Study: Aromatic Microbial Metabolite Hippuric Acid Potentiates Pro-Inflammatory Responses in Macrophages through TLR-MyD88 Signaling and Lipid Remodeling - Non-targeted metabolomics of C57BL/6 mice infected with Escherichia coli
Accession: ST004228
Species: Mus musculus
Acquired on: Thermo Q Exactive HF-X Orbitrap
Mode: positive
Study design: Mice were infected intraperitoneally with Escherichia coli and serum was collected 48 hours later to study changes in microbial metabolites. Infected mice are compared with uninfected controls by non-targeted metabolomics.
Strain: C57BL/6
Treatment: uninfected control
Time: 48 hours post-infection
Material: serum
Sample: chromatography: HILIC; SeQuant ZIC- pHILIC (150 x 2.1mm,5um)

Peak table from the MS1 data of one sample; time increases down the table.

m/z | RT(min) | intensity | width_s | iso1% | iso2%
276.1984 | 2.77 | 8.2e5 | 7 | - | -
80.0497 | 2.77 | 7.6e5 | 8 | - | -
585.2719 | 2.77 | 7.4e5 | 4 | - | -
121.1015 | 2.77 | 6.7e5 | 55 | - | -
168.0757 | 2.77 | 5.6e5 | 9 | - | -
135.0807 | 2.77 | 5.5e5 | 7 | - | -
265.1804 | 2.77 | 5.1e5 | 21 | - | -
125.0965 | 2.77 | 4.9e5 | 35 | - | -
156.1024 | 2.77 | 4.7e5 | 15 | - | -
424.3066 | 2.77 | 4.5e5 | 23 | - | -
539.3910 | 2.77 | 3.9e5 | 11 | - | -
191.1435 | 2.77 | 3.8e5 | 8 | - | -
161.1329 | 2.77 | 3.7e5 | 12 | - | -
179.1435 | 2.77 | 3.6e5 | 6 | - | -
235.1698 | 2.77 | 3.4e5 | 27 | - | -
190.0867 | 2.79 | 5.0e6 | 4 | - | -
231.1345 | 2.79 | 4.2e6 | 4 | - | -
243.0982 | 2.79 | 2.2e6 | 6 | - | -
168.0660 | 2.79 | 2.2e6 | 4 | - | -
243.1077 | 2.79 | 2.1e6 | 4 | - | -
237.1854 | 2.79 | 1.9e6 | 7 | - | -
204.1235 | 2.79 | 1.8e6 | 8 | - | -
130.0503 | 2.79 | 1.7e6 | 4 | - | -
167.0932 | 2.79 | 1.5e6 | 4 | - | -
106.0655 | 2.79 | 1.5e6 | 7 | - | -
152.0710 | 2.79 | 1.2e6 | 7 | - | -
117.0550 | 2.79 | 6.2e5 | 4 | - | -
357.2794 | 2.79 | 5.9e5 | 20 | - | -
249.1855 | 2.79 | 4.9e5 | 36 | - | -
214.0174 | 2.79 | 4.9e5 | 7 | - | -
478.1070 | 2.79 | 4.7e5 | 6 | - | -
199.1083 | 2.79 | 4.1e5 | 8 | - | -
134.0814 | 2.79 | 3.9e5 | 12 | - | -
269.1390 | 2.79 | 3.8e5 | 15 | - | -
479.3322 | 2.79 | 3.7e5 | 19 | - | -
361.2744 | 2.79 | 3.6e5 | 22 | - | -
121.0651 | 2.79 | 3.5e5 | 18 | - | -
248.0705 | 2.81 | 3.8e6 | 8 | - | -
231.0439 | 2.81 | 3.2e6 | 8 | - | -
151.0870 | 2.81 | 2.9e6 | 7 | - | -
125.0713 | 2.81 | 2.5e6 | 8 | - | -
177.0875 | 2.81 | 1.1e6 | 4 | - | -
99.0443 | 2.81 | 8.2e5 | 9 | - | -
271.0752 | 2.81 | 7.7e5 | 7 | - | -
207.1749 | 2.81 | 7.3e5 | 9 | - | -
174.0765 | 2.81 | 5.4e5 | 4 | - | -
81.0337 | 2.81 | 4.5e5 | 6 | - | -
530.2942 | 2.83 | 2.1e6 | 8 | 33 | -
154.0979 | 2.83 | 2.1e6 | 7 | - | -
263.1032 | 2.83 | 8.8e5 | 9 | - | -
332.2436 | 2.83 | 7.9e5 | 6 | - | -
279.1345 | 2.83 | 6.6e5 | 38 | - | -
226.1442 | 2.85 | 6.1e5 | 7 | - | -
196.0433 | 2.85 | 6.1e5 | 9 | - | -
167.0741 | 2.85 | 5.5e5 | 12 | - | -
98.0603 | 2.85 | 5.2e5 | 8 | - | -
333.2068 | 2.85 | 3.1e5 | 22 | - | -
169.0612 | 2.86 | 4.1e6 | 10 | 8 | -
248.1684 | 2.86 | 1.1e6 | 9 | - | -
261.1450 | 2.86 | 7.1e5 | 7 | - | -
222.0800 | 2.86 | 5.7e5 | 6 | - | -
231.1419 | 2.86 | 4.3e5 | 6 | - | -
104.1073 | 2.88 | 3.6e6 | 4 | - | -
158.0816 | 2.88 | 1.1e6 | 13 | - | -
143.0819 | 2.88 | 5.0e5 | 20 | - | -
88.0396 | 2.88 | 4.9e5 | 13 | - | -
234.1494 | 2.88 | 3.9e5 | 15 | - | -
57.8149 | 2.90 | 4.3e6 | 26 | - | -
109.0321 | 2.90 | 1.6e6 | 10 | - | -
278.6880 | 2.90 | 4.4e5 | 16 | - | -
245.0926 | 2.90 | 3.9e5 | 7 | - | -
243.1345 | 2.90 | 3.4e5 | 6 | - | -
212.0932 | 2.92 | 8.2e5 | 16 | - | -
381.2600 | 2.92 | 5.0e5 | 25 | - | -
140.0822 | 2.92 | 4.6e5 | 10 | - | -
166.0868 | 2.92 | 3.2e5 | 19 | - | -
114.0917 | 2.94 | 6.1e6 | 7 | - | -
233.0926 | 2.94 | 3.7e6 | 9 | 14 | -
297.1451 | 2.94 | 2.2e6 | 12 | - | -
264.2691 | 2.94 | 8.1e5 | 18 | - | -
104.1073 | 2.96 | 3.6e6 | 7 | - | -
250.0940 | 2.96 | 8.7e5 | 9 | - | -
118.0866 | 2.98 | 6.7e6 | 12 | - | -
206.0817 | 2.98 | 3.3e6 | 10 | 17 | -
380.2567 | 2.98 | 2.8e6 | 20 | - | -
520.3640 | 2.98 | 1.4e6 | 20 | 29 | -
258.1706 | 2.98 | 5.3e5 | 19 | - | -
522.3793 | 2.98 | 5.3e5 | 13 | - | -
332.1862 | 2.98 | 3.7e5 | 114 | - | -
245.1138 | 2.98 | 3.3e5 | 17 | - | -
58.0387 | 3.00 | 1.8e6 | 21 | - | -
100.0760 | 3.00 | 1.3e6 | 46 | - | -
160.0973 | 3.00 | 1.2e6 | 22 | - | -
378.2411 | 3.00 | 4.1e5 | 22 | - | -
436.1611 | 3.01 | 1.3e6 | 11 | 23 | -
382.1503 | 3.01 | 3.8e5 | 10 | - | -
298.1485 | 3.01 | 3.7e5 | 10 | - | -
142.0867 | 3.03 | 4.3e6 | 12 | 7 | -
520.3182 | 3.03 | 1.3e6 | 16 | - | -
520.3228 | 3.03 | 1.2e6 | 9 | - | -
151.0619 | 3.03 | 7.0e5 | 10 | - | -
102.0553 | 3.03 | 7.0e5 | 17 | - | -
217.1189 | 3.05 | 3.3e6 | 15 | 14 | -
112.0760 | 3.05 | 5.1e5 | 16 | - | -
118.0866 | 3.07 | 6.9e6 | 6 | - | -
302.1240 | 3.07 | 1.2e6 | 11 | 18 | -
171.1132 | 3.09 | 4.6e6 | 23 | - | -
192.0660 | 3.09 | 3.4e6 | 13 | 12 | -
146.0605 | 3.09 | 2.2e6 | 12 | 10 | -
382.2724 | 3.09 | 1.0e6 | 30 | 17 | -
325.3584 | 3.09 | 4.2e5 | 21 | - | -
180.1599 | 3.09 | 3.7e5 | 157 | - | -
496.4294 | 3.09 | 3.4e5 | 9 | - | -
294.1706 | 3.09 | 3.3e5 | 12 | - | -
114.0917 | 3.11 | 5.5e6 | 10 | - | -
55.1484 | 3.11 | 3.3e6 | 15 | - | -
213.0948 | 3.11 | 3.7e5 | 20 | - | -
57.8150 | 3.13 | 3.0e6 | 16 | - | -
496.3240 | 3.13 | 9.1e5 | 7 | - | -
155.0819 | 3.13 | 4.9e5 | 15 | - | -
174.0555 | 3.13 | 3.6e5 | 17 | - | -
273.1450 | 3.13 | 3.2e5 | 22 | - | -
135.1019 | 3.14 | 5.8e6 | 40 | - | -
141.1139 | 3.14 | 4.1e6 | 25 | - | -
304.2125 | 3.14 | 6.0e5 | 16 | - | -
75.0555 | 3.14 | 5.2e5 | 11 | - | -
164.0922 | 3.14 | 4.4e5 | 10 | - | -
218.1110 | 3.18 | 3.3e5 | 125 | - | -
191.1113 | 3.18 | 3.2e5 | 74 | - | -
574.3182 | 3.20 | 3.5e5 | 44 | - | -
246.1706 | 3.22 | 6.6e6 | 18 | 12 | -
153.0663 | 3.22 | 5.9e6 | 19 | - | -
104.1073 | 3.22 | 4.6e6 | 64 | - | -
141.1139 | 3.22 | 4.4e6 | 15 | - | -
115.0950 | 3.22 | 4.4e5 | 86 | - | -
182.0818 | 3.22 | 3.2e5 | 18 | - | -
171.1133 | 3.24 | 5.1e6 | 9 | - | -
136.0431 | 3.24 | 5.0e5 | 15 | - | -
212.0895 | 3.24 | 4.3e5 | 22 | - | -
117.0550 | 3.26 | 8.5e5 | 12 | - | -
113.0713 | 3.26 | 3.4e5 | 18 | - | -
186.0862 | 3.28 | 6.5e6 | 17 | 4 | -
90.0553 | 3.28 | 9.4e5 | 24 | - | -
220.1120 | 3.28 | 4.2e5 | 7 | - | -
176.0381 | 3.28 | 4.2e5 | 19 | - | -
213.0953 | 3.28 | 3.4e5 | 58 | - | -
221.1219 | 3.29 | 6.6e6 | 25 | 9 | -
113.0349 | 3.29 | 4.6e6 | 12 | 4 | -
99.0444 | 3.29 | 9.5e5 | 16 | - | -
81.0338 | 3.29 | 9.1e5 | 10 | - | -
136.0761 | 3.29 | 6.7e5 | 17 | - | -
153.0585 | 3.29 | 3.7e5 | 19 | - | -
224.0923 | 3.31 | 1.9e6 | 17 | 13 | -
137.0462 | 3.31 | 7.8e5 | 17 | - | -
242.1004 | 3.31 | 7.6e5 | 25 | - | -
229.0825 | 3.31 | 6.4e5 | 11 | - | -
496.3629 | 3.31 | 5.9e5 | 18 | - | -
220.1243 | 3.31 | 5.4e5 | 15 | - | -
55.0292 | 3.31 | 5.2e5 | 24 | - | -
332.1515 | 3.31 | 4.8e5 | 11 | - | -
323.1818 | 3.31 | 4.8e5 | 18 | - | -
53.0235 | 3.31 | 4.4e5 | 112 | - | -
74.0603 | 3.31 | 3.9e5 | 22 | - | -
55.0288 | 3.33 | 6.1e5 | 24 | - | -
53.0231 | 3.33 | 5.2e5 | 106 | - | -
324.0922 | 3.33 | 3.9e5 | 22 | - | -
126.0223 | 3.33 | 3.8e5 | 18 | - | -
135.1020 | 3.35 | 6.0e6 | 35 | - | -
202.1080 | 3.35 | 2.4e6 | 24 | - | -
246.1150 | 3.35 | 6.9e5 | 22 | - | -
196.0809 | 3.35 | 4.2e5 | 37 | - | -
171.1133 | 3.37 | 5.8e6 | 17 | - | -
214.0914 | 3.37 | 2.4e6 | 105 | - | -
280.1549 | 3.37 | 1.8e6 | 19 | - | -
184.0974 | 3.37 | 1.1e6 | 25 | - | -
144.9826 | 3.37 | 9.6e5 | 114 | - | -
199.1698 | 3.37 | 6.2e5 | 113 | - | -
168.0330 | 3.39 | 5.2e5 | 17 | - | -
220.1250 | 3.39 | 3.9e5 | 25 | - | -
114.0917 | 3.41 | 6.1e6 | 29 | - | -
88.0760 | 3.41 | 3.4e6 | 72 | - | -
173.0674 | 3.41 | 1.2e6 | 15 | - | -
214.0998 | 3.41 | 4.4e5 | 108 | - | -
239.1396 | 3.42 | 6.1e6 | 59 | - | -
172.1336 | 3.42 | 1.9e6 | 143 | - | -
195.0884 | 3.42 | 7.0e5 | 94 | - | -
281.1582 | 3.42 | 3.2e5 | 20 | - | -
304.2488 | 3.46 | 7.8e5 | 139 | - | -
286.1039 | 3.46 | 6.5e5 | 13 | - | -
220.1370 | 3.46 | 5.7e5 | 20 | - | -
147.0557 | 3.46 | 3.6e5 | 102 | - | -
154.0616 | 3.48 | 6.8e5 | 18 | - | -
154.1231 | 3.50 | 3.6e5 | 26 | - | -
318.1360 | 3.52 | 6.0e5 | 21 | - | -
256.1661 | 3.52 | 4.5e5 | 105 | - | -
153.0663 | 3.54 | 5.0e6 | 22 | - | -
151.0619 | 3.56 | 8.7e5 | 19 | - | -
283.1043 | 3.56 | 4.6e5 | 13 | - | -
150.1129 | 3.56 | 3.4e5 | 17 | - | -
141.1139 | 3.57 | 4.0e6 | 16 | - | -
240.1025 | 3.57 | 1.6e6 | 18 | 18 | -
171.1133 | 3.59 | 5.4e6 | 8 | - | -
160.1337 | 3.59 | 2.1e6 | 37 | - | -
122.0816 | 3.59 | 1.9e6 | 27 | - | -
280.1628 | 3.61 | 5.3e5 | 82 | - | -
383.2184 | 3.61 | 3.4e5 | 113 | - | -
171.0769 | 3.63 | 1.4e6 | 30 | - | -
313.1763 | 3.65 | 5.8e5 | 122 | - | -
212.1030 | 3.65 | 3.3e5 | 16 | - | -
176.0711 | 3.67 | 1.3e6 | 17 | - | -
227.1032 | 3.70 | 3.5e5 | 59 | - | -
312.1308 | 3.72 | 3.2e5 | 17 | - | -
245.1502 | 3.74 | 1.8e6 | 52 | 16 | -
377.1462 | 3.74 | 5.1e5 | 20 | - | -
85.0287 | 3.76 | 6.7e5 | 29 | - | -
139.0506 | 3.78 | 6.1e6 | 7 | - | -
168.1235 | 3.78 | 5.9e6 | 7 | - | -
144.0659 | 3.78 | 1.8e6 | 29 | - | -
162.0765 | 3.78 | 1.7e6 | 20 | - | -
419.3163 | 3.78 | 1.3e6 | 159 | - | -
58.0383 | 3.78 | 4.6e5 | 27 | - | -
120.0659 | 3.78 | 3.9e5 | 24 | - | -
118.0866 | 3.82 | 5.4e6 | 28 | - | -
58.0378 | 3.82 | 4.7e5 | 24 | - | -
156.0659 | 3.82 | 3.9e5 | 16 | - | -
171.1132 | 3.84 | 6.3e6 | 18 | - | -
139.0428 | 3.84 | 2.6e6 | 19 | - | -
137.0462 | 3.84 | 6.5e5 | 17 | - | -
174.0766 | 3.84 | 4.3e5 | 20 | - | -
232.1494 | 3.84 | 4.1e5 | 13 | - | -
420.3197 | 3.84 | 3.9e5 | 106 | - | -
176.0922 | 3.84 | 3.8e5 | 18 | - | -
285.1563 | 3.84 | 3.5e5 | 17 | - | -
132.0659 | 3.85 | 6.6e6 | 13 | 5 | -
141.1138 | 3.85 | 4.8e6 | 19 | - | -
173.0813 | 3.85 | 1.1e6 | 96 | - | -
193.1341 | 3.85 | 6.2e5 | 111 | - | -
302.1715 | 3.85 | 4.7e5 | 16 | - | -
152.0380 | 3.85 | 3.5e5 | 15 | - | -
232.1482 | 3.85 | 3.5e5 | 22 | - | -
114.0553 | 3.87 | 3.6e6 | 11 | 5 | -
251.0780 | 3.87 | 4.4e5 | 16 | - | -
234.1588 | 3.87 | 3.2e5 | 24 | - | -
327.0087 | 3.89 | 4.1e5 | 174 | - | -
149.0813 | 3.91 | 8.9e5 | 19 | - | -
257.1137 | 3.91 | 6.9e5 | 21 | - | -
114.0917 | 3.93 | 6.4e6 | 20 | - | -
105.0743 | 3.93 | 8.2e5 | 93 | - | -
200.0922 | 3.93 | 3.4e5 | 22 | - | -
213.0990 | 3.97 | 4.1e6 | 106 | - | -
190.1079 | 3.97 | 2.7e6 | 113 | - | -
215.1395 | 3.97 | 7.1e5 | 11 | - | -
201.0528 | 3.97 | 6.8e5 | 19 | - | -
212.0898 | 3.97 | 4.4e5 | 74 | - | -
114.0916 | 3.98 | 6.1e6 | 7 | - | -
195.1232 | 3.98 | 6.1e6 | 10 | - | -
166.1078 | 3.98 | 1.9e6 | 17 | 7 | -
250.0714 | 3.98 | 4.3e5 | 18 | - | -
217.1076 | 4.00 | 2.7e6 | 169 | - | -
122.0815 | 4.00 | 2.4e6 | 63 | - | -
136.0622 | 4.00 | 1.5e6 | 18 | - | -
113.0600 | 4.00 | 1.3e6 | 21 | - | -
59.0607 | 4.04 | 1.5e6 | 45 | - | -
135.1019 | 4.06 | 5.8e6 | 19 | 7 | -
112.0509 | 4.06 | 2.1e6 | 20 | - | -
258.1090 | 4.06 | 1.2e6 | 17 | 11 | -
315.1590 | 4.06 | 3.6e5 | 71 | - | -
168.1235 | 4.10 | 5.5e6 | 11 | - | -
114.0756 | 4.10 | 6.7e5 | 7 | - | -
161.0965 | 4.10 | 3.8e5 | 38 | - | -
195.1232 | 4.12 | 6.4e6 | 21 | - | -
141.1138 | 4.12 | 4.6e6 | 11 | - | -
100.0396 | 4.12 | 3.2e5 | 21 | - | -
118.0866 | 4.13 | 4.1e6 | 43 | - | -
186.0766 | 4.13 | 1.4e6 | 18 | - | -
258.1705 | 4.15 | 1.2e6 | 18 | - | -
210.1341 | 4.17 | 8.5e5 | 28 | - | -
371.1679 | 4.19 | 4.5e5 | 15 | - | -
114.0688 | 4.21 | 3.3e6 | 11 | - | -
114.0774 | 4.23 | 1.0e6 | 7 | - | -
431.0981 | 4.23 | 5.0e5 | 16 | - | -
141.0662 | 4.25 | 5.4e6 | 26 | - | -
114.0579 | 4.25 | 9.9e5 | 9 | - | -
114.0715 | 4.25 | 9.8e5 | 8 | - | -
136.0486 | 4.25 | 4.0e5 | 16 | - | -
115.0635 | 4.27 | 5.0e6 | 11 | 4 | 4
137.0812 | 4.27 | 2.2e6 | 4 | - | -
181.0534 | 4.27 | 2.1e6 | 27 | 12 | -
325.1546 | 4.27 | 2.0e6 | 19 | 11 | -
137.0270 | 4.27 | 7.7e5 | 6 | - | -
303.0716 | 4.27 | 5.9e5 | 28 | - | -
208.0994 | 4.28 | 8.4e5 | 19 | - | -
212.1029 | 4.28 | 4.2e5 | 17 | - | -
114.4215 | 4.28 | 4.0e5 | 19 | - | -
113.7132 | 4.28 | 3.9e5 | 11 | - | -
294.1552 | 4.28 | 3.3e5 | 34 | - | -
715.4736 | 4.30 | 9.9e5 | 10 | 28 | -
328.1396 | 4.30 | 3.5e5 | 25 | - | -
142.0696 | 4.30 | 3.3e5 | 22 | - | -
158.1180 | 4.32 | 5.6e6 | 9 | - | -
114.0764 | 4.32 | 1.3e6 | 11 | - | -
228.1290 | 4.32 | 7.8e5 | 12 | - | -
114.0557 | 4.32 | 7.8e5 | 4 | - | -
146.1180 | 4.34 | 1.5e6 | 22 | - | -
345.0876 | 4.34 | 6.1e5 | 22 | 27 | -
95.0607 | 4.34 | 5.6e5 | 33 | - | -
352.1985 | 4.34 | 4.5e5 | 19 | - | -
268.1567 | 4.34 | 3.7e5 | 16 | - | -
142.0675 | 4.34 | 3.2e5 | 25 | - | -
104.1073 | 4.36 | 4.6e6 | 30 | - | -
154.1078 | 4.36 | 2.5e6 | 6 | - | -
126.0666 | 4.36 | 2.1e6 | 27 | - | -
83.0606 | 4.36 | 1.3e6 | 193 | - | -
163.1333 | 4.36 | 8.2e5 | 164 | - | -
283.1407 | 4.36 | 5.4e5 | 35 | - | -
276.1812 | 4.36 | 4.6e5 | 33 | - | -
111.0557 | 4.36 | 4.0e5 | 31 | - | -
210.1149 | 4.38 | 5.5e6 | 10 | 5 | 2
138.0554 | 4.38 | 4.3e6 | 13 | - | -
101.0601 | 4.38 | 2.7e6 | 6 | - | -
101.0408 | 4.38 | 1.1e6 | 18 | - | -
193.0884 | 4.38 | 8.9e5 | 16 | - | -
209.1185 | 4.40 | 1.3e6 | 16 | - | -
114.0766 | 4.40 | 7.7e5 | 4 | - | -
115.0869 | 4.41 | 1.7e6 | 20 | - | -
242.1140 | 4.41 | 6.4e5 | 22 | - | -
354.1744 | 4.41 | 4.8e5 | 16 | - | -
76.0396 | 4.41 | 4.5e5 | 26 | - | -
212.0899 | 4.41 | 3.8e5 | 26 | - | -
243.1835 | 4.41 | 3.3e5 | 19 | - | -
157.0671 | 4.41 | 3.3e5 | 20 | - | -
118.0502 | 4.43 | 1.9e6 | 26 | - | -
191.0780 | 4.43 | 1.3e6 | 17 | - | -
201.0934 | 4.43 | 5.9e5 | 17 | - | -
127.0565 | 4.43 | 4.8e5 | 16 | - | -
319.1657 | 4.43 | 4.5e5 | 27 | - | -
358.1149 | 4.43 | 3.3e5 | 15 | - | -
141.1139 | 4.45 | 5.4e6 | 19 | - | -
119.0706 | 4.45 | 4.9e6 | 7 | - | -
219.1041 | 4.45 | 5.4e5 | 18 | - | -
212.1028 | 4.45 | 4.4e5 | 11 | - | -
138.0554 | 4.47 | 5.2e6 | 15 | 8 | -
259.0965 | 4.47 | 6.4e5 | 13 | - | -
111.1172 | 4.47 | 5.9e5 | 121 | - | -
398.2008 | 4.47 | 5.1e5 | 15 | - | -
112.0873 | 4.47 | 4.8e5 | 127 | - | -
339.1817 | 4.47 | 3.2e5 | 11 | - | -
171.1133 | 4.49 | 6.6e6 | 35 | - | -
101.0601 | 4.49 | 5.4e6 | 8 | - | -
237.1146 | 4.49 | 4.9e6 | 16 | 10 | -
166.0728 | 4.49 | 3.5e6 | 6 | - | -
253.1447 | 4.49 | 1.8e6 | 16 | 10 | 45
303.1228 | 4.49 | 4.7e5 | 16 | - | -
213.0953 | 4.49 | 3.2e5 | 26 | - | -
135.1020 | 4.51 | 5.7e6 | 37 | - | -
236.1182 | 4.51 | 1.2e6 | 15 | - | -
340.1780 | 4.51 | 6.7e5 | 17 | - | -
381.1742 | 4.51 | 4.4e5 | 15 | - | -
383.2080 | 4.51 | 3.3e5 | 13 | - | -
271.0930 | 4.53 | 5.3e5 | 17 | - | -
186.0938 | 4.53 | 4.8e5 | 16 | - | -
251.1288 | 4.53 | 4.3e5 | 22 | - | -
119.0707 | 4.55 | 5.7e6 | 6 | 4 | -
61.0400 | 4.55 | 5.1e6 | 6 | - | -
83.0494 | 4.55 | 3.2e6 | 16 | 5 | -
298.1674 | 4.55 | 1.9e6 | 13 | - | -
71.0494 | 4.55 | 1.5e6 | 15 | - | -
194.1181 | 4.55 | 7.8e5 | 114 | - | -
263.1303 | 4.55 | 6.6e5 | 12 | - | -
502.2938 | 4.55 | 4.6e5 | 18 | - | -
297.1711 | 4.55 | 4.5e5 | 13 | - | -
281.1409 | 4.56 | 6.5e6 | 13 | 10 | -
101.0601 | 4.56 | 5.6e6 | 7 | 4 | -
280.1445 | 4.56 | 1.4e6 | 13 | - | -
384.2043 | 4.56 | 9.8e5 | 16 | 15 | -
160.0973 | 4.56 | 7.7e5 | 18 | - | -
547.3602 | 4.56 | 6.4e5 | 15 | - | -
168.0694 | 4.56 | 4.9e5 | 7 | - | -
425.2003 | 4.56 | 3.7e5 | 12 | - | -
257.0852 | 4.56 | 3.2e5 | 15 | - | -
195.1233 | 4.58 | 6.4e6 | 19 | - | -
114.0917 | 4.58 | 5.9e6 | 33 | - | -
141.1139 | 4.58 | 5.6e6 | 10 | 6 | -
239.1066 | 4.58 | 2.0e6 | 29 | - | -
258.0817 | 4.58 | 1.2e6 | 17 | - | -
478.2939 | 4.58 | 4.3e5 | 13 | - | -
312.1830 | 4.58 | 3.9e5 | 27 | - | -
112.0761 | 4.58 | 3.4e5 | 16 | - | -
88.0760 | 4.60 | 3.2e6 | 22 | - | -
252.1255 | 4.60 | 1.0e6 | 17 | - | -
166.0729 | 4.62 | 5.2e6 | 12 | 6 | -
130.0503 | 4.66 | 3.2e6 | 12 | 6 | -
102.0666 | 4.66 | 2.4e6 | 4 | - | -
197.1138 | 4.66 | 1.3e6 | 7 | - | -
113.0349 | 4.66 | 8.3e5 | 25 | - | -
230.1393 | 4.66 | 3.3e5 | 24 | - | -
187.1083 | 4.66 | 3.3e5 | 21 | - | -
168.1235 | 4.70 | 6.0e6 | 24 | - | -
85.0287 | 4.70 | 5.3e5 | 27 | - | -
271.1407 | 4.71 | 4.8e5 | 17 | - | -
